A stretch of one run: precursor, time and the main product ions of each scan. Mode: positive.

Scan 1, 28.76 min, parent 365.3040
mz:
97.1040 111.0775 123.1459 181.1613 197.1260 205.2223 225.9176 235.1674 257.2229 267.2858 269.2393 277.2684 297.2533 307.3040 313.3450 315.2813 337.3489 347.3846
Int.:
1246 1101 1409 502 601 952 454 499 757 595 541 1587 5332 2756 2749 507 421 10000

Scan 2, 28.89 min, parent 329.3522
mz:
98.9839 145.8352 156.1749 157.1780 174.9932 175.0762 176.9866 209.0294 212.2370 213.2406 217.0490 226.8862 228.1224 237.7381 268.2610 273.1117 301.3271 311.3127
Int.:
10000 907 1331 1098 1148 1018 1201 716 1819 1287 1774 1912 756 821 1449 3297 1486 1646

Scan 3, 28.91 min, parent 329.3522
mz:
128.9755 137.1327 149.0831 174.9147 177.0791 189.0955 217.2585 249.1355 251.0614 253.0459 254.1162 269.2989 273.2127 284.9612 301.3531 311.3672 312.3797 320.2918
Int.:
542 548 837 918 1105 569 1434 660 7222 10000 712 3284 1610 966 3633 3318 2103 1048

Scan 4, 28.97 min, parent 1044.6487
mz:
241.1614 255.1841 387.1002 427.3508 441.3334 455.3677 529.3066 573.4666 587.4738 627.5120 641.4304 715.4877 755.4192 769.3853 773.5834 827.5267 955.5966 984.6380
Int.:
2756 1639 2114 2179 5278 307 283 232 2035 4016 5854 1272 428 667 2277 10000 1276 254

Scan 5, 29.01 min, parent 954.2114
mz:
241.1279 255.3039 340.0352 421.4968 569.4551 580.2921 598.2462 612.3345 622.9631 771.6184 776.7167 816.2123 846.1182 869.8224 887.6137 894.9149 925.8894 937.1910
Int.:
757 1418 1725 1119 788 8262 10000 1047 908 930 995 1715 2020 2372 1688 1647 944 3079

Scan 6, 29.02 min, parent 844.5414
mz:
97.9800 101.0592 111.0442 129.0538 133.9178 169.0858 184.0734 187.0965 193.7896 201.1856 227.1298 241.1429 241.2166 245.1396 255.2319 373.1850 749.8683 800.2450
Int.:
432 970 3406 1013 438 1765 5562 10000 502 673 580 4199 1451 515 2761 1704 461 427

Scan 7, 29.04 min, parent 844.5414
mz:
184.0103 187.0429 241.1810 255.2820 373.2789 427.3026 441.4169 501.4014 555.3374 573.4365 627.4420 659.7453 755.6683 757.9808 773.6055 784.9516 826.8138 827.6002
Int.:
554 381 1642 2769 2354 1251 4739 797 172 6362 10000 2666 2080 161 208 165 551 377

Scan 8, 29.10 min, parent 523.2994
mz:
115.0612 116.9538 193.0493 207.1684 221.0686 233.1227 247.1826 297.1515 309.1564 311.2412 323.1709 325.1723 399.4047 401.1948 445.3264 505.4069
Int.:
164 1855 1049 170 1401 115 187 340 790 181 211 4409 110 10000 199 373

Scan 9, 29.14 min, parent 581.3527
mz:
163.0867 164.0048 226.9673 255.2786 256.1915 354.3941 363.3037 364.1815 441.2906 453.5079 485.3321 496.2023 507.4265 521.4383 523.4728 545.6291 563.4899 564.3174
Int.:
5718 2290 3901 4895 3210 1486 3289 3547 2803 1353 1384 1757 3550 1929 2491 1898 10000 3018

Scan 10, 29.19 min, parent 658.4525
mz:
187.0722 201.2260 241.1625 255.2294 387.2485 427.4235 441.3653 442.1479 569.5115 573.8032 585.6562 587.4233 588.0661 597.7503 600.5449 623.7201 640.9099 641.6269
Int.:
1404 132 1864 4570 5278 115 10000 200 1573 107 163 2336 128 116 371 160 477 1721

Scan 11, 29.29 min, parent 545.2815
mz:
265.1749 333.3035 343.3364 375.3196 405.4907 424.3536 431.4178 446.5401 456.4082 457.4776 458.4525 485.3579 509.3620 510.4661 526.9083 527.5204 528.4080 533.9705
Int.:
1394 2025 1140 1881 1155 1482 2144 2842 1440 3687 3401 2057 1875 1876 2200 10000 4280 3635

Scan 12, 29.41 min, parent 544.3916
mz:
96.9295 135.0815 159.9384 284.1965 349.7136
Int.:
7371 7032 7640 6994 10000

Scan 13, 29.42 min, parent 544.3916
mz:
151.0334 234.2097 401.3882 419.3692 424.4976 431.4590 457.4894 481.6679 484.3044 487.6732 497.4621 498.5348 499.5101 508.4854 509.4844 526.6246 527.4738 533.2364
Int.:
982 1028 1409 1483 1339 1907 2537 1327 3818 1542 2976 1218 1559 1427 5176 5625 10000 1656

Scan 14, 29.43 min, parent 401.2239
mz:
92.8713 171.7910 217.0880 247.2959 249.0147 256.9445 283.2634 289.0988 290.0998 311.2943 312.2976 313.2999 324.6997 324.7365 345.1613 346.1643 391.7893 401.2234
Int.:
60 69 70 63 66 73 466 323 140 882 1083 209 62 65 3110 2306 63 10000

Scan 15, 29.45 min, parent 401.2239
mz:
111.0975 138.9520 155.0779 193.1034 233.2720 311.3794 312.3773 317.1015 328.3524 342.3181 345.2990 346.2380 347.4123 357.3860 366.2486 372.4460 384.4615 385.2586
Int.:
591 544 427 1179 406 6016 10000 431 610 743 5186 7173 573 1122 798 735 2136 2277

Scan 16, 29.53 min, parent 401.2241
mz:
201.1123 289.0975 311.2943 312.2978 345.1613 383.3279 401.2236
Int.:
72 129 2981 852 2355 73 10000

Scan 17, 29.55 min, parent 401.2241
mz:
116.8767 195.0005 201.1182 219.2745 233.1645 247.2098 275.2423 311.3461 312.3268 313.0791 329.2361 345.1873 357.7580 365.3203 366.3640 382.7761 383.4129 393.0522
Int.:
487 197 767 253 197 229 233 10000 3264 512 792 3188 212 814 224 219 1584 477

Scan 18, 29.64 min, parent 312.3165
mz:
98.0696 110.0063 128.0653 143.1519 151.1035 157.1208 158.1414 171.2205 172.1434 179.2259 185.2254 195.2056 200.2039 213.2034 227.0839 242.3070 277.3239 295.3478
Int.:
163 124 120 131 144 153 125 166 136 223 212 161 127 202 237 290 4565 10000

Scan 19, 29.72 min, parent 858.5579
mz:
186.9967 201.1334 241.0748 255.1366 387.1804 441.2611 455.4311 515.3259 569.3605 583.5215 587.4054 641.3864 769.5737 771.6979 840.7175
Int.:
153 325 682 5093 1118 3472 1707 336 233 114 1290 10000 842 186 143

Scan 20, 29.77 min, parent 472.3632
mz:
206.2232 226.1636 251.2206 252.1786 255.2267 346.3852 387.2699 401.4699 412.2820 414.4391 417.3189 427.6719 429.4583 436.2032 437.3095 453.2136 455.4499 456.5149
Int.:
311 287 534 676 1555 639 342 394 654 670 733 459 297 378 360 621 10000 303

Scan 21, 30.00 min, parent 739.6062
mz:
205.1889 295.3499 381.2949 397.3276 399.3543 473.0972 549.4968 608.8568 654.3823 665.7803 677.5305 679.5552 680.3517 681.6891 709.4054 721.6494 722.4262 723.4962
Int.:
1434 1459 1830 1971 10000 2499 1786 2646 2441 7031 1543 1799 1700 4497 3772 5098 1879 1511

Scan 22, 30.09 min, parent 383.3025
mz:
91.1119 109.0620 110.9885 126.1500 149.0106 169.1490 171.1046 174.8570 189.1184 246.2451 247.2039 281.2961 290.9178 323.3959 325.4011 357.2903 365.3950 366.3906
Int.:
640 327 517 384 676 368 533 455 396 276 847 562 334 3147 371 501 10000 724

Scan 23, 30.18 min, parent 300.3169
mz:
89.0978 102.0963 130.1063 135.1261 158.1574 198.1928 264.1824 282.3192 283.2404
Int.:
1521 613 2031 797 891 782 493 8459 10000

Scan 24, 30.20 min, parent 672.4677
mz:
183.0708 201.1219 255.1447 286.2577 381.3377 399.2924 401.1855 445.4649 455.3253 483.4785 583.4302 596.6823 600.7301 601.4234 637.4997 654.8828 655.4986
Int.:
258 783 8940 207 195 548 1315 134 10000 174 318 242 123 697 300 360 1217

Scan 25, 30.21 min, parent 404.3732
mz:
92.9762 104.9916 127.1662 137.0184 138.0219 303.2263 319.0007 329.2422 330.2459 363.2214 390.2262
Int.:
206 392 217 3064 664 219 204 1963 10000 229 192

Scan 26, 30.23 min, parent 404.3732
mz:
136.9431 137.9325 227.0579 258.0819 284.3254 285.2155 304.1640 313.2566 329.3635 330.2427 331.1707 344.4091 345.4280 346.3700 360.1391 362.2522 386.4287 387.2694
Int.:
1030 409 190 201 229 432 248 192 1901 10000 307 231 296 387 238 277 1660 1098

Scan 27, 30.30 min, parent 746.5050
mz:
184.0339 185.1334 229.1245 283.2236 301.1522 371.4199 469.4705 483.4012 501.3685 605.7912 607.3609 661.4521 669.5991 686.4786 711.1621 727.4670 728.8394 729.7066
Int.:
1383 195 547 10000 4185 177 2229 3872 6616 296 177 186 4641 160 269 164 299 656

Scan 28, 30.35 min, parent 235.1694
mz:
69.1024 105.0741 113.1509 118.1199 119.0655 132.0703 137.1490 151.1890 157.1884 159.0012 165.1223 175.1861 177.0405 179.1599 198.9697 217.2716
Int.:
331 294 514 10000 495 1265 241 235 485 304 748 1033 651 6123 205 5454

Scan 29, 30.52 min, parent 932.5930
mz:
283.3495 287.1780 301.2512 469.5186 483.3815 487.3051 597.5723 611.4974 627.5218 655.4279 669.6160 686.5972 687.4645 797.7438 814.0495 845.7979 855.7013 913.8535
Int.:
3254 568 456 2301 3132 4348 641 332 436 1608 4536 603 10000 2426 437 297 2081 305

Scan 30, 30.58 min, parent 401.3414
mz:
159.1089 175.0493 201.1226 203.1262 219.2306 239.0386 253.1539 257.1768 271.3052 275.3299 309.3035 311.3869 341.2990 355.4321 365.3872 366.0467 383.3596 384.3313
Int.:
417 870 723 386 468 581 439 462 420 504 707 1770 459 682 6255 555 10000 904

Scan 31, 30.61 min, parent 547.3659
mz:
137.0961 292.1891 391.4434 404.3770 428.4722 429.1674 429.9926 445.4972 459.3827 472.3490 474.6745 484.3007 488.3811 502.4525 518.6829 528.4308 529.4349 530.4486
Int.:
1266 1076 881 800 1571 1041 1698 1060 1958 890 1324 778 1675 822 917 1962 6992 10000

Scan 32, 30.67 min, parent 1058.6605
mz:
241.0445 255.1218 387.3468 401.2853 441.3497 455.4084 569.1890 587.2764 641.4642 655.5449 667.1016 715.4959 783.3430 787.5228 841.5960 956.8449 969.5992 1040.9362
Int.:
241 4045 1873 189 2112 3066 378 2415 4207 1439 204 2544 307 1960 10000 198 1171 219

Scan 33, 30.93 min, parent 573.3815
mz:
219.1308 372.9257 410.8889 425.5045 457.4796 461.4301 467.2708 488.3859 489.3978 497.2194 509.5640 513.4305 515.5339 517.5433 541.2341 542.8561 555.6056 556.6504
Int.:
1120 1326 1077 2150 1399 1945 1092 1265 1223 1641 1110 1251 5796 1144 1710 1957 10000 1641

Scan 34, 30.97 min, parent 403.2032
mz:
191.1635 197.1451 273.3117 283.3177 284.2852 291.2025 329.2540 347.2373 348.2353 359.2593 361.2311 385.4262 386.4262
Int.:
107 121 113 382 125 604 1041 10000 317 107 179 1057 314

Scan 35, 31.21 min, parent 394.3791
mz:
103.0193 114.0994 123.1131 136.9078 149.9799 152.0322 164.1801 177.1640 278.3390 289.3173 334.2975 335.2612 336.4059 341.4178 349.3118 358.4437 376.3354 377.2784
Int.:
619 581 812 817 742 795 1276 609 773 917 804 614 2189 903 1884 1013 10000 9985

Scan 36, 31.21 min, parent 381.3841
mz:
97.1010 104.9737 109.1013 111.1177 126.8638 137.1334 143.1674 195.0180 274.0891 310.1588 381.3876
Int.:
4193 3539 6983 5436 3072 4636 3734 3220 3995 3592 10000

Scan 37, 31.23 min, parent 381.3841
mz:
121.0593 123.0165 137.1414 151.0459 167.1587 205.0605 245.2837 281.3339 293.3466 323.2707 325.2623 335.4063 336.4007 337.2764 339.3915 349.3295 354.4328 363.4468
Int.:
526 620 1747 1050 596 652 1536 627 887 1326 621 917 7266 681 594 831 1288 10000

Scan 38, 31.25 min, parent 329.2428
mz:
169.1889 175.0081 177.0535 187.2426 205.2479 207.2554 209.1178 219.2177 237.2713 251.0784 253.0790 255.1854 268.3307 269.2651 273.1820 283.2638 310.3611 311.2927
Int.:
496 2322 963 626 581 1240 1315 1273 558 4795 10000 621 2595 781 1669 2209 898 2717

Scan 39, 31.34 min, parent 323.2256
mz:
109.0534 141.0303 151.1649 153.1438 168.9633 179.1819 182.2029 189.1260 241.1840 263.2644 267.2715 277.2235 279.2874 281.1216 288.1179 291.2518 305.3666 306.3088
Int.:
661 698 1569 1360 672 706 750 1377 1188 1125 704 1335 775 721 470 470 10000 764

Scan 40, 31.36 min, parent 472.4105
mz:
295.3362 329.3547 330.3676 345.3736 346.3812 347.3438 368.3620 389.4213 410.4696 412.7065 414.4161 415.3707 417.3226 428.3864 455.4374 456.4013 462.1148 464.5163
Int.:
908 1157 1316 914 2355 3623 718 709 1079 814 674 1006 10000 1797 6533 3127 1071 1092

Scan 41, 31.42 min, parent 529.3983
mz:
203.1530 223.1414 244.9991 319.2273 399.2128 403.3483 417.2695 455.3260 469.4237 471.2367 472.1789 473.4166 484.5336 487.4182 493.5836 511.4928 512.6012 521.2529
Int.:
766 733 766 970 931 745 1998 1017 1376 3010 802 10000 797 825 1030 5273 969 719

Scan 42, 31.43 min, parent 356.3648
mz:
93.8951 96.1281 100.0413 159.1713 167.9946 286.0100 295.2993 338.3400 353.8886
Int.:
3360 3512 3464 2769 2871 4438 6157 10000 3543

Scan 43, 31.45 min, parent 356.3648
mz:
160.1495 165.1502 227.2243 246.3116 254.3120 255.1835 263.2351 283.2825 284.3151 293.2774 295.3105 296.3419 298.2670 305.2621 312.1131 314.3476 321.6666 338.3947
Int.:
377 341 4895 525 544 655 487 1029 619 352 5117 1688 403 473 838 1047 1000 10000

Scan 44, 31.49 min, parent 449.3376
mz:
181.0886 305.7980 329.3570 361.2936 371.4045 376.4222 389.3357 390.3407 391.4228 393.4638 404.4163 406.4742 407.7682 408.4096 413.3274 431.5114 432.4026 433.2652
Int.:
459 553 831 445 535 659 673 703 1315 585 1816 465 1111 938 803 10000 516 1409

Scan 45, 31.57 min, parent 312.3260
mz:
110.9692 123.0474 151.0753 157.0858 193.2226 196.2173 198.0528 200.1728 205.8971 221.2591 237.0495 239.2918 240.1911 258.2780 267.2205 275.7807 294.2667 295.3461
Int.:
2150 2063 826 953 1095 1315 804 915 992 1710 1547 2627 9287 975 892 1273 10000 1663

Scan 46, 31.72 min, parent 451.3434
mz:
167.0535 169.0589 177.2159 181.2011 219.1396 225.2353 275.2984 325.3548 329.3333 345.2687 391.3952 392.3127 406.2867 408.3922 409.4835 410.4146 419.4169 433.5209
Int.:
479 674 504 512 428 600 409 860 583 476 1493 3169 690 1429 417 4158 934 10000

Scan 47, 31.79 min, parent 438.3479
mz:
308.2770 377.2647 378.4236 380.3897 392.2668 393.3303 394.4224 402.4719 420.4550 421.4924 429.8637
Int.:
137 191 358 120 2300 10000 209 168 1382 1216 291

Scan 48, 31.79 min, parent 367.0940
mz:
97.1007 102.0844 123.1158 137.1328 187.7865 198.1842 244.1785 291.9329 297.0455 303.0162 334.3137
Int.:
10000 5152 8595 9500 4868 5264 5617 6357 5333 6254 6601

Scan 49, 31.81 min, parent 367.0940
mz:
95.0178 123.0556 130.9648 167.1080 226.2747 227.2474 240.2637 254.2611 255.3161 268.2848 282.3282 291.2623 307.2438 309.0669 331.3980 340.1579 348.7292 349.3666
Int.:
529 1067 535 988 621 712 796 865 709 894 956 652 1676 10000 2261 2262 694 8652

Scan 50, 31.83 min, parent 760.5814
mz:
184.0614 227.1317 281.1685 283.3320 315.1455 399.4782 413.4614 476.5046 483.4727 504.4938 515.3804 571.4751 575.6874 599.6099 606.8344 675.7045 683.6591 743.7195
Int.:
10000 252 377 2394 2747 376 421 220 3235 214 6113 1053 708 1000 282 435 3215 1180

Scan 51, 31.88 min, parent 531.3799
mz:
140.1048 205.1169 213.0306 221.2120 269.0926 276.0145 292.2018 293.2060 307.0761 307.1097 363.1650 419.1980 456.3627 457.3577 475.2599 491.9533 512.4210 513.4214
Int.:
285 116 425 119 193 152 2662 496 200 626 2892 10000 268 152 3002 133 1041 516

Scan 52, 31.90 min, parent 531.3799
mz:
140.1174 269.1833 292.2338 413.2775 419.2576 471.4830 475.3707 495.7759 512.5965 513.5787
Int.:
113 126 378 116 1208 131 10000 159 484 612

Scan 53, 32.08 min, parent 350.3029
mz:
103.0607 107.0811 157.8541 207.0123 320.2918
Int.:
540 494 583 605 10000

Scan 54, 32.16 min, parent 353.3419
mz:
83.0056 88.0538 103.0280 139.1734 163.0640 175.0860 177.1929 252.2109 266.2131 270.1557 280.2859 285.1744 295.2540 318.3164 319.3239 326.4028 336.3857 337.3156
Int.:
717 1037 3049 780 806 2964 1202 628 825 1022 665 1262 668 3274 825 2708 10000 2947

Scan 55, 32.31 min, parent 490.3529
mz:
151.1070 228.1773 245.2311 273.3384 329.2334 347.3271 387.3541 405.2941 429.7114 434.3899 437.4897 445.1980 454.4984 455.3784 472.4666 473.3698 475.3321 481.8389
Int.:
833 284 270 321 1412 298 316 326 339 648 337 437 917 1852 2939 10000 334 308

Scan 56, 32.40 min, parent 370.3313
mz:
95.0853 97.1009 106.0864 107.0856 109.1011 111.1166 113.0958 123.1168 125.1320 127.1121 137.1321 305.3189 323.3318 328.3207 334.3102 340.3576 352.3218 370.3343
Int.:
3831 5835 820 840 3943 2993 903 2578 854 1514 1033 1189 1276 2876 2798 1771 2563 10000

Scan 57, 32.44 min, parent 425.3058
mz:
123.0278 167.2162 221.2419 245.2685 267.1629 301.2817 313.1687 322.7637 341.2167 347.3100 365.3136 367.3148 369.2397 388.7880 397.3609 407.3594 408.4096 414.0743
Int.:
319 353 277 320 742 713 609 370 3420 277 587 734 10000 351 529 3074 1469 442

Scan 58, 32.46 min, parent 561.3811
mz:
252.2803 277.2343 289.7383 351.3065 407.4319 476.1171 485.4521 499.5608 501.4624 503.4873 515.5164 516.5907 519.3134 526.4868 530.2955 543.5848 544.4974 552.4927
Int.:
1041 1365 1196 1687 1448 1035 1005 1154 4595 1920 2803 4016 1041 1004 1071 10000 2979 1548

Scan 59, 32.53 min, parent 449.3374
mz:
149.0932 165.1505 190.9290 249.3039 251.3122 373.4585 375.4464 376.3714 389.4357 391.3760 395.4423 403.3388 406.4243 407.4212 413.4576 432.3735 433.2568 441.3816
Int.:
2661 1798 4548 1658 2625 2075 7368 3491 7056 5615 2261 2201 2272 1818 6030 10000 6035 2356

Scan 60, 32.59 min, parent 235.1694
mz:
118.1118 151.1273 207.1941 217.1646
Int.:
10000 1763 726 5938

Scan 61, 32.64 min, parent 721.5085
mz:
184.1488 235.1100 283.2789 311.3650 324.3030 355.2855 395.9819 414.7529 467.2134 581.4072 590.3688 598.7383 606.7068 623.6555 646.1498 663.8445 703.8279 704.8093
Int.:
10000 2344 2264 2239 2976 2321 2859 3936 2336 3787 3569 2003 5513 2451 2246 3027 9897 4797

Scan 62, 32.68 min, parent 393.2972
mz:
71.0844 113.0508 149.1003 150.1093 151.0044 167.1307 168.1068 191.2139 262.2183 267.3342 279.2872 280.2210 281.2437 333.1578 349.4133 351.4268 375.3941 376.4019
Int.:
1190 2703 7129 6465 5361 1353 1420 927 1061 796 876 6313 7168 1871 816 770 10000 6973

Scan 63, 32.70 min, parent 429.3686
mz:
185.1149 221.1643 233.1529 257.2592 262.1407 310.3185 317.2546 318.8748 341.0464 359.1164 371.0145 372.7577 373.3870 385.0942 397.4243 402.2188 410.9473 413.3256
Int.:
625 592 1129 726 641 1024 1106 6167 10000 2903 1986 1406 1354 656 527 939 828 528

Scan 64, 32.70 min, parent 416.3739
mz:
159.1190 161.9549 169.1470 190.0281 397.3502 398.3485
Int.:
6559 6512 7418 6451 9709 10000

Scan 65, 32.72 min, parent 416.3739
mz:
159.1657 220.0632 293.1826 295.3698 297.2307 320.7900 339.3378 342.9636 358.1036 369.6816 371.3033 372.7034 375.3483 379.4443 380.3697 397.4886 398.4773 399.3973
Int.:
146 179 185 275 222 143 239 174 293 186 10000 228 193 231 449 490 2051 2080

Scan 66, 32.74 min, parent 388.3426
mz:
157.1025 169.0282 204.9839 207.0309 224.2012 230.0042 268.2225 307.3306 315.3503 325.2275 341.8479 343.2541 344.2246 347.1900 352.3269 353.3845 354.3239 371.3712
Int.:
567 839 343 929 324 446 2015 358 662 655 438 399 681 1788 316 493 548 10000

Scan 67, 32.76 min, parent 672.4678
mz:
187.0572 227.0617 228.1018 241.1689 269.2599 283.3120 373.2681 427.3092 455.3659 469.4211 571.3930 574.6872 583.4758 588.0920 601.5366 642.7133 654.2372 655.3922
Int.:
627 513 587 1061 10000 967 1798 4548 4072 635 214 223 441 227 1111 267 722 1708

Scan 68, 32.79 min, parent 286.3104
mz:
101.0757 116.9342 135.0281 139.0461 148.1690 155.1632 166.0991 213.2044 243.1341 244.9906 259.0938 268.3183 269.2143 269.8265
Int.:
1504 485 3118 616 1621 640 706 670 1409 1570 845 10000 8091 1003

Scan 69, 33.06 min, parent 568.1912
mz:
207.8914 309.3051 371.1982 385.2646 462.1738 487.3327 503.1272 505.5424 507.5152 512.3836 517.6659 519.1583 523.6202 531.6531 533.4853 549.6405 550.6144 551.5088
Int.:
726 481 5190 465 1257 677 654 1154 742 590 634 10000 781 640 1346 1498 2314 3699

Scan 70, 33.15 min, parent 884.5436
mz:
283.2314 305.9211 632.6256 667.3914 761.5046 764.4981 773.4954 783.6130 796.0319 797.6851 799.7997 807.6262 821.4002 825.7233 826.6426 852.4258 866.2713 867.9955
Int.:
1658 1720 2199 3374 2051 1684 3136 3420 3650 9341 2122 4094 2719 4263 3278 1643 10000 2295

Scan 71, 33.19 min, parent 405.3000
mz:
85.0371 99.0938 113.0473 127.1331 148.9773 155.0285 219.1263 233.1121 237.2015 241.1802 247.1067 261.1827 265.2067 275.0785 279.1987 293.2075 335.3274 387.3939
Int.:
2180 1936 3645 991 1859 1035 1270 869 774 1476 1595 5112 2440 2410 2264 1788 1097 10000

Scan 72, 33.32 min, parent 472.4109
mz:
188.1353 203.9799 323.2747 328.2958 341.2724 354.2155 361.2862 398.6576 399.3534 412.1660 413.4091 415.3894 430.3201 442.1516 453.8688 454.5197 455.4038 457.3109
Int.:
2681 1592 1870 1212 1705 1292 1260 2683 1617 3635 1305 1193 1315 3159 1204 3794 10000 1935

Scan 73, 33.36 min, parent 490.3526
mz:
151.1716 209.2213 229.1497 311.1750 315.2482 323.3216 329.2396 378.4267 404.9235 411.4459 428.7605 430.4492 455.4133 471.2835 472.5251 473.3633 474.2734 481.6865
Int.:
352 172 288 327 175 172 1486 356 448 215 313 312 1037 656 2124 10000 345 1276

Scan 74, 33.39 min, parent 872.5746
mz:
241.1344 255.2750 269.2480 283.2988 387.3088 427.3275 441.3140 455.4106 469.4182 515.3409 573.3953 627.5211 654.9006 655.6522 669.6959 687.7855 783.7134 854.7504
Int.:
1083 544 8564 1176 1414 978 2964 3894 7173 1296 3235 5112 903 10000 801 2632 559 590

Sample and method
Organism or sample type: Homo sapiens
Acquired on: LTQ Orbitrap Velos
Material: primary lung fibroblasts
Time: 12 h
Treatment: icMERS-CoV infection
Method: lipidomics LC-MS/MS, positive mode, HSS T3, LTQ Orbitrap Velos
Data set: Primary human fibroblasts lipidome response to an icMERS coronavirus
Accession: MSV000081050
